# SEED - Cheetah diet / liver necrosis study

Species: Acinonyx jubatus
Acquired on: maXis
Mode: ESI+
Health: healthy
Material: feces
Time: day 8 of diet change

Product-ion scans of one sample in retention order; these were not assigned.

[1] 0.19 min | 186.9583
- 68.9818 | 3.9
- 70.9824 | 3.3
- 84.9599 | 100.0
- 85.9627 | 5.0
- 86.9924 | 25.1
- 88.9524 | 4.3
- 99.0292 | 7.3
- 102.9719 | 4.8
- 105.0030 | 15.2
- 107.0011 | 3.6
- 110.0097 | 4.7
- 118.9656 | 3.6
- 122.9766 | 3.4
- 127.0242 | 7.2
- 128.0166 | 4.3
- 135.0507 | 5.2
- 145.0341 | 5.5
- 148.0926 | 3.8
- 163.0477 | 3.4

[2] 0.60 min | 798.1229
- 80.9494 | 3.4
- 159.0903 | 14.8
- 160.0748 | 86.6
- 161.0755 | 10.1
- 177.1022 | 100.0
- 178.1065 | 15.2
- 622.0435 | 3.8

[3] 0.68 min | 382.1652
- 84.9601 | 7.2
- 138.0227 | 5.4
- 156.0334 | 10.2
- 174.0445 | 6.7
- 184.0283 | 98.9
- 185.0314 | 6.2
- 202.0387 | 100.0
- 203.0418 | 6.2
- 220.0496 | 35.0
- 283.0956 | 20.2
- 284.1000 | 3.2
- 301.1069 | 4.4

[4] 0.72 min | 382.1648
- 84.9604 | 7.3
- 138.0216 | 3.2
- 156.0348 | 10.2
- 174.0433 | 5.7
- 184.0279 | 91.7
- 185.0316 | 4.2
- 202.0389 | 100.0
- 203.0408 | 6.8
- 220.0493 | 37.1
- 221.0528 | 4.0
- 283.0965 | 18.1

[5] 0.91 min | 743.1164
- 105.0697 | 14.7
- 122.0959 | 19.6
- 622.0286 | 100.0
- 623.0316 | 14.8
- 644.0095 | 10.1

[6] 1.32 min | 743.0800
- 122.0587 | 16.2
- 622.0282 | 18.1
- 643.9423 | 3.8
- 644.0091 | 100.0
- 645.0164 | 15.9
- 705.9771 | 3.7

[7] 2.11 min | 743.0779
- 125.9865 | 3.1
- 141.9581 | 3.2
- 229.1544 | 3.6
- 337.1049 | 3.4
- 622.0290 | 100.0
- 623.0324 | 14.1
- 644.0109 | 15.1
- 659.9861 | 8.1

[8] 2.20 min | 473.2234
- 116.0704 | 14.7
- 161.0726 | 4.4
- 195.0773 | 33.0
- 196.0782 | 6.3
- 223.0702 | 100.0
- 224.0753 | 16.3
- 241.0795 | 4.1
- 294.1406 | 5.7
- 322.1309 | 5.9

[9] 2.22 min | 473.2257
- 116.0695 | 10.5
- 122.0585 | 4.2
- 166.0485 | 5.6
- 195.0764 | 43.7
- 196.0814 | 8.3
- 215.1416 | 5.0
- 223.0719 | 100.0
- 224.0734 | 17.1
- 225.0795 | 4.1
- 232.1479 | 9.4
- 294.1424 | 9.1
- 322.1410 | 9.3

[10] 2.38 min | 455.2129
- 70.0638 | 3.4
- 116.0704 | 9.0
- 122.0627 | 4.4
- 166.0487 | 4.0
- 179.0790 | 3.1
- 195.0765 | 82.0
- 196.0798 | 6.1
- 223.0717 | 100.0
- 224.0753 | 15.3
- 232.1451 | 4.5
- 260.1331 | 3.3
- 294.1443 | 7.4
- 322.1375 | 10.2

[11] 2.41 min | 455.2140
- 116.0711 | 14.5
- 122.0616 | 3.1
- 166.0491 | 3.5
- 179.0788 | 4.4
- 195.0764 | 84.0
- 196.0797 | 10.3
- 213.0869 | 3.3
- 223.0709 | 100.0
- 224.0740 | 14.0
- 294.1449 | 9.8
- 322.1406 | 9.1

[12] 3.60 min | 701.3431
- 86.0983 | 8.0
- 104.0533 | 21.9
- 136.0755 | 5.9
- 159.0584 | 23.0
- 162.0552 | 8.1
- 189.0708 | 8.9
- 201.0721 | 6.2
- 217.0977 | 5.9
- 220.1328 | 24.8
- 221.1330 | 6.5
- 225.1614 | 5.9
- 245.1864 | 27.3
- 247.1432 | 8.4
- 248.1289 | 23.7
- 267.1173 | 48.3
- 275.1389 | 6.8
- 293.0956 | 100.0
- 294.0984 | 13.9
- 302.1519 | 6.6
- 406.1769 | 23.7
- 407.1866 | 5.6
- 537.2693 | 10.8

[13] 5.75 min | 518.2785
- 395.2281 | 20.5
- 396.2304 | 6.9
- 413.2367 | 65.0
- 414.2404 | 17.2
- 415.2437 | 4.6
- 429.2277 | 12.0
- 431.2463 | 98.4
- 432.2504 | 23.0
- 433.2484 | 5.1
- 447.2393 | 11.4
- 448.2426 | 3.7
- 449.2591 | 100.0
- 450.2617 | 21.1
- 463.2318 | 4.5
- 465.2515 | 8.6
- 466.2491 | 5.6
- 467.2688 | 49.5
- 468.2707 | 19.8
- 469.2740 | 4.9
- 477.2505 | 7.8
- 495.2604 | 13.4
- 496.2670 | 5.2

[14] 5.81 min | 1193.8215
- 413.2669 | 100.0
- 414.2703 | 26.8
- 415.2730 | 4.1
- 431.2775 | 3.3
- 803.5433 | 14.1
- 804.5463 | 7.4

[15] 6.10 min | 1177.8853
- 339.2688 | 6.0
- 357.2793 | 100.0
- 358.2827 | 26.5
- 359.2858 | 3.4
- 375.2897 | 18.5
- 376.2928 | 5.1
- 767.5826 | 3.0
- 785.5925 | 15.8
- 786.5962 | 8.6

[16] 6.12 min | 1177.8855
- 339.2688 | 5.9
- 357.2793 | 100.0
- 358.2826 | 25.8
- 359.2858 | 3.3
- 375.2894 | 17.6
- 376.2930 | 4.8
- 785.5922 | 13.1
- 786.5958 | 7.1

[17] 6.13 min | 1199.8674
- 413.2665 | 66.4
- 414.2698 | 19.9
- 415.2820 | 100.0
- 416.2857 | 26.8
- 417.2883 | 4.2
- 433.2928 | 13.7
- 434.2962 | 3.7
- 807.5736 | 16.0
- 808.5781 | 8.1

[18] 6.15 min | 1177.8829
- 339.2686 | 6.5
- 355.2641 | 8.7
- 356.2668 | 3.3
- 357.2792 | 100.0
- 358.2826 | 28.4
- 359.2862 | 4.0
- 373.2751 | 13.9
- 374.2786 | 4.4
- 375.2893 | 13.2
- 376.2937 | 4.6
- 783.5786 | 4.5
- 784.5790 | 3.7
- 785.5887 | 7.1
- 786.5911 | 3.5

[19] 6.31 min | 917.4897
- 169.0483 | 2.8
- 917.4899 | 100.0

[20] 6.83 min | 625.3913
- 477.9899 | 4.4
- 540.0049 | 13.0
- 558.0171 | 4.0
- 622.0284 | 100.0
- 623.0325 | 25.9
- 625.3923 | 6.3

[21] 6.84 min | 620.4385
- 125.9893 | 5.4
- 269.9386 | 5.2
- 287.9488 | 3.6
- 289.9420 | 4.4
- 290.9288 | 6.0
- 291.9373 | 3.6
- 329.9602 | 3.7
- 331.9526 | 10.7
- 351.9578 | 6.5
- 353.9521 | 5.1
- 393.9698 | 18.2
- 413.9768 | 12.4
- 415.9746 | 14.3
- 455.9880 | 19.0
- 457.9837 | 8.6
- 475.9934 | 20.7
- 477.9897 | 31.4
- 478.9852 | 5.9
- 540.0052 | 100.0
- 541.0114 | 9.3
- 558.0145 | 26.8
- 559.0181 | 6.1

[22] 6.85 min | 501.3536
- 443.2506 | 4.9
- 501.3537 | 100.0

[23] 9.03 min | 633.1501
- 167.0570 | 2.8
- 223.0618 | 6.6
- 225.0650 | 4.5
- 283.2618 | 6.0
- 286.0085 | 3.4
- 299.0645 | 4.3
- 301.0551 | 4.6
- 302.0649 | 3.6
- 309.2839 | 3.1
- 343.0132 | 3.0
- 355.0652 | 9.0
- 356.0660 | 4.3
- 357.0687 | 13.9
- 361.0261 | 3.9
- 371.1013 | 4.4
- 372.1095 | 2.8
- 431.0863 | 3.6
- 633.1484 | 100.0

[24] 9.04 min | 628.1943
- 207.0315 | 7.1
- 223.0630 | 44.6
- 224.0629 | 6.4
- 225.0436 | 23.0
- 267.0002 | 11.1
- 281.0518 | 11.3
- 282.0492 | 5.8
- 285.0088 | 33.4
- 286.0121 | 11.5
- 287.0095 | 7.3
- 299.0614 | 35.0
- 300.0623 | 12.9
- 341.0156 | 7.3
- 355.0694 | 100.0
- 356.0701 | 40.1
- 357.0687 | 15.0
- 359.0247 | 20.0
- 360.0236 | 7.1
- 371.1013 | 18.5
- 372.1030 | 9.3
- 373.0887 | 5.8
- 429.0870 | 7.6

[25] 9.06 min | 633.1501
- 73.0468 | 2.2
- 223.0649 | 5.6
- 224.0666 | 3.0
- 225.0610 | 3.5
- 226.0415 | 1.8
- 227.0410 | 2.0
- 268.9980 | 3.2
- 282.0505 | 2.1
- 283.2609 | 2.6
- 285.0070 | 2.3
- 286.0094 | 4.1
- 287.0095 | 3.5
- 299.0648 | 4.6
- 300.0667 | 2.1
- 301.0580 | 4.6
- 355.0687 | 5.8
- 356.0705 | 6.0
- 357.0690 | 10.1
- 358.0678 | 3.0
- 359.0618 | 1.9
- 361.0269 | 2.4
- 633.1490 | 100.0

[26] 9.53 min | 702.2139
- 73.0483 | 8.6
- 149.0457 | 8.4
- 223.0640 | 38.6
- 224.0647 | 9.1
- 225.0434 | 15.2
- 266.9992 | 10.9
- 281.0518 | 22.3
- 285.0126 | 25.4
- 297.0817 | 9.6
- 299.0619 | 41.7
- 300.0646 | 9.6
- 341.0199 | 12.7
- 355.0703 | 100.0
- 356.0703 | 34.5
- 357.0696 | 19.7
- 359.0303 | 31.1
- 360.0301 | 11.7
- 371.1029 | 25.2
- 372.0989 | 11.3
- 373.0822 | 7.8
- 429.0883 | 19.8
- 430.0882 | 8.3

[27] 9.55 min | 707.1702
- 223.0639 | 4.1
- 224.0683 | 2.1
- 225.0567 | 1.9
- 266.9995 | 2.3
- 281.0505 | 1.5
- 285.0103 | 1.6
- 286.0104 | 2.6
- 287.0098 | 1.9
- 299.0634 | 5.2
- 300.0630 | 1.7
- 301.0597 | 3.6
- 343.0160 | 1.9
- 355.0712 | 4.4
- 356.0726 | 3.0
- 357.0683 | 8.3
- 358.0690 | 2.8
- 359.0292 | 2.2
- 360.0256 | 2.5
- 361.0266 | 1.5
- 373.0961 | 1.5
- 430.0886 | 1.7
- 707.1695 | 100.0

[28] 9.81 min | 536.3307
- 253.0426 | 39.4
- 254.0487 | 6.0
- 271.0506 | 4.4
- 281.2943 | 18.7
- 282.2801 | 100.0
- 283.2830 | 14.1
- 299.3078 | 21.0
- 300.3056 | 6.5
- 309.1034 | 60.4
- 327.1128 | 6.0
- 363.7861 | 5.5
- 365.1701 | 71.9
- 366.1715 | 21.7
- 383.1779 | 6.2
- 409.7949 | 4.4
- 421.2322 | 7.8
- 422.2316 | 6.2
- 426.7996 | 4.5
- 499.2756 | 22.4
- 500.2747 | 5.2
- 533.4903 | 5.1

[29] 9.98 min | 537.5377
- 199.0937 | 4.6
- 253.0442 | 4.8
- 256.2625 | 5.2
- 281.3018 | 16.4
- 282.2786 | 100.0
- 283.2826 | 34.4
- 284.2917 | 3.8
- 299.3084 | 27.9
- 309.1084 | 5.3
- 311.2921 | 4.3
- 318.7894 | 4.5
- 363.7822 | 7.0
- 365.1602 | 3.9
- 408.7907 | 10.7
- 453.7907 | 5.2

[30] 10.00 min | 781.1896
- 147.0652 | 2.3
- 223.0633 | 6.5
- 224.0672 | 2.7
- 281.0499 | 6.2
- 285.0118 | 2.8
- 285.8145 | 2.2
- 286.0099 | 2.5
- 299.0617 | 5.0
- 300.0616 | 3.4
- 301.0619 | 2.2
- 343.0175 | 3.0
- 355.0701 | 11.5
- 356.0717 | 11.1
- 357.0669 | 11.8
- 358.0690 | 2.3
- 359.0288 | 6.6
- 371.1019 | 4.9
- 372.1008 | 2.6
- 373.0968 | 5.4
- 374.1003 | 2.6
- 431.0869 | 3.0
- 781.1854 | 100.0

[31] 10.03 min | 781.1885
- 149.0453 | 2.9
- 223.0650 | 8.0
- 266.9994 | 3.5
- 281.0495 | 4.6
- 282.0582 | 3.3
- 285.0119 | 4.3
- 286.0048 | 4.9
- 297.0804 | 3.5
- 299.0614 | 5.6
- 301.0556 | 5.0
- 341.0163 | 3.9
- 355.0716 | 16.3
- 356.0689 | 9.5
- 357.0685 | 14.9
- 358.0729 | 4.8
- 359.0275 | 3.7
- 360.0320 | 4.8
- 361.0310 | 5.2
- 371.1018 | 5.3
- 373.0905 | 2.8
- 429.0932 | 3.1
- 781.1887 | 100.0

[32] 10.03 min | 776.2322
- 149.0453 | 7.6
- 223.0634 | 34.5
- 225.0421 | 7.9
- 281.0509 | 16.4
- 285.0092 | 18.5
- 286.0080 | 7.5
- 299.0640 | 36.5
- 300.0626 | 12.3
- 341.0186 | 11.1
- 342.0205 | 7.3
- 355.0700 | 100.0
- 356.0703 | 35.2
- 357.0664 | 8.1
- 359.0285 | 29.3
- 360.0300 | 8.2
- 361.0255 | 9.7
- 371.1022 | 27.3
- 372.1043 | 15.1
- 415.0365 | 7.5
- 429.0872 | 20.6
- 445.1203 | 7.3
- 503.1013 | 7.8

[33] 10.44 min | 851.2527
- 167.0542 | 6.8
- 223.0636 | 17.6
- 225.0430 | 6.5
- 239.0955 | 6.5
- 266.9997 | 10.3
- 281.0508 | 13.6
- 285.0122 | 12.9
- 297.0815 | 9.0
- 299.0644 | 23.8
- 300.0648 | 6.6
- 341.0180 | 16.1
- 355.0691 | 100.0
- 356.0697 | 36.8
- 357.0680 | 24.9
- 359.0282 | 27.4
- 371.1028 | 47.9
- 372.1049 | 16.2
- 373.0942 | 13.9
- 415.0384 | 7.9
- 429.0886 | 31.7
- 430.0868 | 7.8
- 445.1194 | 13.8

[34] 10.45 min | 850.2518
- 223.0632 | 25.5
- 225.0473 | 6.8
- 266.9978 | 7.2
- 281.0516 | 14.9
- 285.0098 | 12.7
- 286.0120 | 6.6
- 297.0818 | 7.7
- 299.0612 | 32.4
- 300.0627 | 6.2
- 341.0188 | 11.1
- 355.0703 | 100.0
- 356.0706 | 33.1
- 357.0688 | 24.0
- 359.0284 | 33.7
- 360.0288 | 8.9
- 371.1009 | 40.7
- 372.1021 | 12.9
- 373.0938 | 7.9
- 429.0888 | 26.2
- 430.0906 | 11.7
- 431.0880 | 8.9
- 445.1216 | 14.2

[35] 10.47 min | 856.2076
- 223.0640 | 10.0
- 281.0556 | 11.5
- 283.0482 | 10.5
- 285.0112 | 11.3
- 287.0040 | 10.1
- 299.0607 | 12.5
- 300.0649 | 18.2
- 301.0639 | 10.0
- 341.0157 | 17.3
- 355.0696 | 33.7
- 356.0725 | 17.7
- 357.0686 | 47.6
- 358.0688 | 18.5
- 359.0266 | 9.4
- 359.0685 | 9.4
- 360.0281 | 11.7
- 361.0228 | 22.4
- 372.1013 | 18.8
- 373.0970 | 23.3
- 430.0919 | 14.2
- 431.0894 | 19.0
- 856.2109 | 100.0

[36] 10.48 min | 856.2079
- 167.0555 | 9.1
- 190.9010 | 11.2
- 223.0648 | 12.7
- 281.0560 | 11.0
- 285.0075 | 7.3
- 287.0074 | 6.8
- 299.0664 | 16.1
- 300.0634 | 7.1
- 341.0178 | 7.3
- 355.0721 | 32.8
- 356.0730 | 33.2
- 357.0699 | 25.9
- 358.0688 | 18.5
- 359.0363 | 12.2
- 360.0234 | 7.0
- 361.0280 | 29.0
- 362.0351 | 6.3
- 371.1052 | 13.3
- 372.1005 | 8.7
- 373.1004 | 14.4
- 429.0872 | 10.1
- 856.2088 | 100.0

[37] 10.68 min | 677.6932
- 138.1252 | 12.2
- 166.1241 | 45.0
- 184.1339 | 38.2
- 242.2841 | 27.5
- 243.2910 | 14.4
- 270.3174 | 40.1
- 381.3934 | 4.5
- 407.4058 | 12.5
- 408.3837 | 17.5
- 435.4320 | 8.8
- 436.4059 | 12.7
- 677.6909 | 100.0

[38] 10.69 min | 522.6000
- 190.9023 | 10.1
- 298.3488 | 7.2
- 357.1402 | 5.5
- 522.5980 | 100.0

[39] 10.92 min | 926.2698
- 223.0629 | 19.5
- 266.9988 | 7.7
- 281.0521 | 15.6
- 285.0088 | 15.3
- 297.0854 | 8.3
- 299.0612 | 25.5
- 300.0651 | 8.3
- 341.0189 | 19.7
- 355.0708 | 100.0
- 356.0699 | 35.5
- 357.0681 | 28.3
- 358.0668 | 8.9
- 359.0291 | 37.1
- 360.0273 | 15.5
- 371.1009 | 62.8
- 372.1018 | 24.2
- 373.1023 | 8.9
- 429.0890 | 39.1
- 430.0890 | 21.7
- 445.1213 | 17.1
- 446.1188 | 11.3
- 923.0137 | 7.1

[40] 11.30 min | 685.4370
- 683.4368 | 0.6
- 685.4355 | 100.0

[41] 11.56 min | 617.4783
- 393.9763 | 3.5
- 455.9887 | 3.4
- 477.9938 | 4.1
- 540.0096 | 11.9
- 558.0142 | 7.2
- 559.5181 | 100.0
- 560.5219 | 37.1
- 561.5233 | 5.9
- 615.5810 | 11.5

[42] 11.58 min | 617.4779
- 415.9660 | 3.0
- 540.0033 | 10.7
- 558.0120 | 3.2
- 559.5188 | 100.0
- 560.5209 | 30.5
- 561.5233 | 9.6
- 615.5823 | 9.5

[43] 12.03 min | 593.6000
- 309.3242 | 22.3
- 310.3107 | 100.0
- 311.3137 | 21.8
- 327.3373 | 31.3
- 328.3416 | 7.4
- 591.3114 | 3.8
- 591.3760 | 5.1
- 593.6005 | 6.5
